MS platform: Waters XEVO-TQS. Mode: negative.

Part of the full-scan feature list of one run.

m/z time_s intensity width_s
256.526 308 8.0e5 24
136.744 311 1.4e6 37
123.939 311 1.3e6 18
284.502 311 1.3e6 26
127.909 314 1.5e6 29
119.201 314 1.3e6 37
168.947 314 1.2e6 21
196.796 314 1.2e6 37
171.060 314 1.1e6 26
266.897 314 1.1e6 37
152.045 314 1.1e6 29
135.975 316 1.5e6 29
116.833 316 1.5e6 55
196.732 316 1.4e6 40
89.174 316 1.4e6 16
95.256 316 1.4e6 47
292.633 316 1.3e6 18
341.349 316 1.3e6 24
200.701 316 1.2e6 29
233.031 316 1.2e6 32
128.037 316 1.1e6 21
292.825 316 1.1e6 21
211.073 316 1.0e6 13
240.970 316 9.9e5 29
152.237 316 9.5e5 18
248.524 316 8.2e5 16
498.439 319 1.5e6 29
137.064 319 1.2e6 45
232.775 319 1.1e6 32
340.773 322 1.5e6 24
156.783 322 1.4e6 34
499.015 322 1.4e6 47
117.089 322 1.3e6 50
264.913 322 1.2e6 37
256.334 322 1.1e6 45
154.990 322 1.1e6 21
299.162 322 7.8e5 16
451.198 324 1.5e6 58
264.849 324 1.5e6 129
119.009 324 1.4e6 58
61.451 327 1.6e6 26
118.753 327 1.5e6 45
156.847 327 1.3e6 26
151.917 327 1.2e6 26
88.662 327 8.9e5 24
135.847 329 1.3e6 26
340.901 329 1.2e6 34
187.065 329 1.1e6 32
478.659 329 6.2e5 18
118.689 332 1.3e6 40
498.503 332 1.2e6 47
172.404 332 1.2e6 24
180.919 332 1.1e6 26
127.973 332 1.1e6 16
92.952 332 8.8e5 26
499.207 335 9.4e5 21
255.822 335 7.4e5 13
265.041 337 1.6e6 42
134.567 337 1.2e6 26
114.464 337 1.0e6 45
116.448 337 9.7e5 24
690.467 337 7.5e5 16
266.449 337 7.2e5 16
157.039 340 1.3e6 34
89.110 340 1.2e6 42
232.967 340 8.8e5 16
62.347 343 1.3e6 42
264.977 343 1.2e6 69
127.845 343 9.6e5 37
232.903 343 9.4e5 50
477.699 345 1.5e6 21
201.022 345 1.4e6 37
266.833 345 1.1e6 24
267.025 345 9.8e5 21
118.881 345 9.8e5 47
451.070 345 9.5e5 18
174.901 345 9.0e5 32
93.208 345 8.9e5 34
118.625 345 8.1e5 18
216.514 348 1.5e6 24
154.670 348 1.4e6 32
499.143 348 1.4e6 21
187.001 348 1.3e6 13
478.659 348 1.3e6 45
89.174 348 1.2e6 18
201.150 348 1.2e6 29
127.781 348 9.5e5 42
200.829 350 1.3e6 76
266.897 350 1.1e6 16
208.896 350 1.0e6 21
498.375 350 1.0e6 29
197.116 350 9.5e5 29
450.686 353 1.5e6 84
147.051 353 1.5e6 29
186.873 353 1.4e6 21
169.075 353 7.9e5 47
256.078 356 1.3e6 45
88.918 356 1.2e6 13
137.320 356 1.0e6 18
248.844 356 6.8e5 37
255.886 358 1.6e6 37
498.887 358 1.4e6 76
232.583 358 1.2e6 16
173.300 358 1.1e6 29
196.924 358 1.1e6 69
168.883 358 9.0e5 16
88.790 361 1.4e6 32
194.876 361 1.2e6 37
499.079 361 1.1e6 29
127.973 361 9.8e5 45
160.432 361 6.7e5 13
451.390 364 1.3e6 71
136.104 366 1.4e6 37
152.237 366 9.5e5 21
341.029 366 9.2e5 18
180.343 369 1.6e6 69
154.862 369 1.3e6 21
135.975 369 1.0e6 26
264.785 369 9.3e5 18
196.668 369 9.2e5 21
451.006 372 1.5e6 24
201.214 372 1.2e6 58
265.233 372 1.1e6 45
164.401 372 1.1e6 18
196.860 372 1.0e6 16
168.563 372 8.0e5 32
59.786 372 6.8e5 16
154.734 377 1.5e6 74
233.031 377 1.5e6 37
158.768 377 9.6e5 29
154.606 377 6.5e5 21
114.464 379 1.4e6 29
498.695 379 1.4e6 45
266.769 379 1.4e6 42
120.546 379 1.2e6 29
88.598 379 8.6e5 18
150.445 382 1.5e6 32
89.174 382 1.5e6 32
232.839 382 1.4e6 13
168.819 382 1.4e6 32
340.901 382 1.1e6 37
154.798 382 9.7e5 29
292.825 382 9.0e5 32
117.025 385 1.6e6 58
196.988 385 1.5e6 95
88.918 385 1.2e6 53
169.011 385 1.1e6 24
201.150 387 1.2e6 21
128.165 387 1.2e6 34
168.755 387 1.1e6 32
478.275 387 1.1e6 21
255.950 387 9.6e5 24
115.232 387 8.2e5 32
232.647 387 8.0e5 37
265.169 390 1.6e6 50
136.872 390 1.1e6 63
157.039 390 9.8e5 21
340.965 390 9.5e5 40
92.952 390 9.5e5 11
292.953 390 7.0e5 18
227.078 393 1.5e6 29
197.180 393 1.3e6 24
255.822 393 1.1e6 42
255.694 393 6.7e5 18
478.531 395 1.5e6 32
200.573 395 1.4e6 40
196.604 395 9.2e5 29
478.595 398 1.5e6 92
146.859 398 1.5e6 26
136.040 398 1.4e6 32
194.812 398 1.4e6 13
88.854 398 1.2e6 71
127.652 398 7.8e5 21
232.775 398 7.4e5 13
117.217 401 1.3e6 61
116.448 401 1.3e6 24
195.068 401 1.1e6 34
76.753 401 8.5e5 26
136.808 403 1.5e6 40
147.051 403 1.4e6 21
451.454 403 1.2e6 32
116.576 403 1.2e6 90
256.398 403 8.3e5 32
283.606 403 7.9e5 32
127.781 406 1.4e6 13
451.390 406 1.3e6 24
450.942 406 1.1e6 18
284.182 406 9.7e5 37
265.169 406 7.8e5 18
135.783 406 7.6e5 37
146.731 408 1.5e6 11
137.192 408 1.3e6 21
127.909 408 1.2e6 50
125.860 408 9.7e5 16
93.016 408 9.5e5 37
155.054 411 1.5e6 37
116.704 411 1.1e6 24
216.514 411 1.0e6 55
158.511 411 7.4e5 29
172.404 414 1.4e6 29
154.734 414 1.4e6 24
179.575 414 1.3e6 32
174.005 414 1.1e6 24
256.206 414 9.3e5 26
477.827 416 1.6e6 24
498.631 416 1.5e6 42
451.262 416 1.4e6 40
232.583 416 1.4e6 37
136.552 416 1.3e6 47
233.096 416 1.2e6 21
232.711 416 1.2e6 34
266.897 416 1.1e6 24
248.908 416 8.9e5 32
196.732 419 1.5e6 50
449.661 419 1.4e6 63
217.347 419 1.3e6 34
498.823 419 1.2e6 24
194.555 419 1.1e6 24
114.528 419 1.1e6 42
136.616 419 9.3e5 24
157.039 419 9.2e5 24
236.745 419 9.0e5 37
240.842 422 1.3e6 37
267.025 422 1.3e6 26
128.229 422 1.1e6 53
209.024 424 1.4e6 29
94.424 424 8.8e5 37
128.165 424 8.5e5 29
187.001 424 7.8e5 29
340.837 424 7.3e5 13
168.691 427 1.2e6 34
232.967 427 1.1e6 18
240.586 430 1.4e6 32
256.526 430 1.4e6 32
116.640 430 1.2e6 82
136.872 430 9.5e5 13
76.561 430 9.2e5 16
498.567 430 8.9e5 21
265.105 432 1.2e6 87
498.503 432 1.2e6 21
233.031 432 1.0e6 11
134.759 432 9.7e5 11
120.546 432 9.0e5 16
136.936 435 1.4e6 111
194.812 435 1.3e6 34
137.256 435 1.2e6 50
89.174 435 1.1e6 34
266.769 435 1.0e6 18
168.755 435 8.6e5 18
200.701 437 1.3e6 53
264.657 437 1.3e6 34
241.162 437 1.3e6 24
283.606 437 1.1e6 45
292.889 437 1.1e6 16
477.699 437 9.0e5 21
264.721 440 1.6e6 47
238.793 440 1.1e6 26
194.427 440 1.1e6 24
136.680 440 1.1e6 76
478.275 440 1.0e6 29
266.961 440 1.0e6 21
240.650 440 9.1e5 18
240.714 443 1.5e6 34
114.464 443 1.3e6 29
209.088 443 1.3e6 13
172.404 443 1.1e6 24
209.216 443 9.2e5 24
157.167 443 7.9e5 21
211.073 445 1.2e6 21
286.487 445 9.1e5 53
498.951 445 8.3e5 16
216.450 445 8.1e5 18
127.909 445 7.6e5 18
154.606 448 1.5e6 50
293.017 448 8.6e5 13
141.353 451 1.6e6 61
200.958 451 1.6e6 79
282.646 451 1.2e6 18
208.512 456 1.4e6 32
116.448 456 1.1e6 21
286.615 456 9.9e5 32
240.650 456 8.9e5 13
251.085 456 8.4e5 13
288.728 456 8.3e5 13
136.616 456 8.1e5 18
241.226 456 6.4e5 21
293.081 459 1.3e6 37
450.750 459 1.2e6 63
268.754 459 6.3e5 21
255.694 461 1.3e6 40
208.448 461 8.5e5 21
88.982 461 8.4e5 16
353.192 464 9.4e5 13
450.878 464 7.7e5 24
128.229 466 1.5e6 16
288.792 466 1.3e6 13
121.314 466 1.0e6 42
200.829 469 1.2e6 32
127.973 469 1.1e6 24
248.908 469 8.6e5 24
450.686 469 8.0e5 16
308.957 469 7.8e5 13
250.509 469 7.8e5 21
208.640 474 1.4e6 50
114.656 474 1.0e6 53
477.955 474 9.7e5 13
135.847 474 9.4e5 18
478.467 474 8.8e5 40
173.941 474 7.2e5 24
174.901 477 1.6e6 16
208.768 477 1.2e6 18
209.216 480 1.2e6 29
174.581 480 8.6e5 32
194.491 482 1.6e6 90
180.151 482 1.4e6 32
292.889 482 1.3e6 148
194.427 482 1.2e6 18
211.073 482 1.2e6 16
287.127 482 1.1e6 45
147.244 482 1.1e6 16
185.144 482 1.1e6 40
286.807 482 9.1e5 29
266.961 482 8.9e5 24
180.023 482 8.8e5 47
195.260 482 7.5e5 32
179.831 485 1.6e6 26
292.953 485 1.5e6 45
225.029 485 1.5e6 26
197.308 485 1.3e6 34
151.341 485 1.3e6 58
185.272 485 1.2e6 40
292.825 485 1.2e6 76
128.037 485 1.2e6 26
283.542 485 1.1e6 42
313.758 485 1.1e6 29
127.717 485 8.4e5 34
174.965 488 1.4e6 24
88.790 488 1.3e6 40
224.965 490 1.4e6 13
224.773 490 1.4e6 26
96.921 490 1.4e6 26
225.093 490 1.3e6 50
240.842 490 1.3e6 26
498.695 490 8.4e5 42
76.945 493 1.2e6 50
256.783 493 7.7e5 24
127.652 495 1.2e6 21
292.761 495 1.1e6 61
288.984 495 1.0e6 45
115.232 495 1.0e6 26
286.423 495 8.3e5 37
128.293 495 7.8e5 18
119.201 498 1.6e6 174
286.615 498 1.5e6 55
266.833 498 1.1e6 26
136.680 501 1.4e6 37
250.573 501 1.3e6 21
293.145 501 1.3e6 90
250.957 501 1.3e6 71
94.424 501 1.1e6 21
120.610 501 8.9e5 32
225.221 503 1.0e6 37
96.857 503 1.0e6 32
208.384 503 9.2e5 24
224.709 503 8.0e5 24
174.645 506 1.4e6 29
127.845 506 1.3e6 29
216.578 506 1.2e6 16
174.709 506 1.0e6 58
194.363 506 1.0e6 50
119.329 506 9.9e5 16
96.729 506 8.7e5 21
167.090 509 1.3e6 21
450.814 509 8.6e5 16
114.592 511 1.4e6 37
265.425 511 1.2e6 16
250.829 514 1.3e6 18
173.364 514 1.3e6 13
253.005 514 1.2e6 32
236.809 514 8.9e5 26
224.901 514 8.0e5 13
256.334 514 7.9e5 24
210.817 516 1.1e6 16
224.965 516 1.1e6 32
210.881 519 1.5e6 42
137.064 519 1.3e6 76
155.246 519 1.2e6 34
136.872 519 1.2e6 71
128.229 519 1.2e6 16
292.697 519 1.1e6 37
172.340 519 1.0e6 21
255.822 519 9.4e5 24
164.401 519 8.5e5 34
114.528 519 7.2e5 21
292.633 522 1.1e6 26
118.561 522 9.9e5 40
128.293 522 8.4e5 26
187.257 522 7.4e5 21
211.137 524 1.3e6 16
257.167 524 1.3e6 21
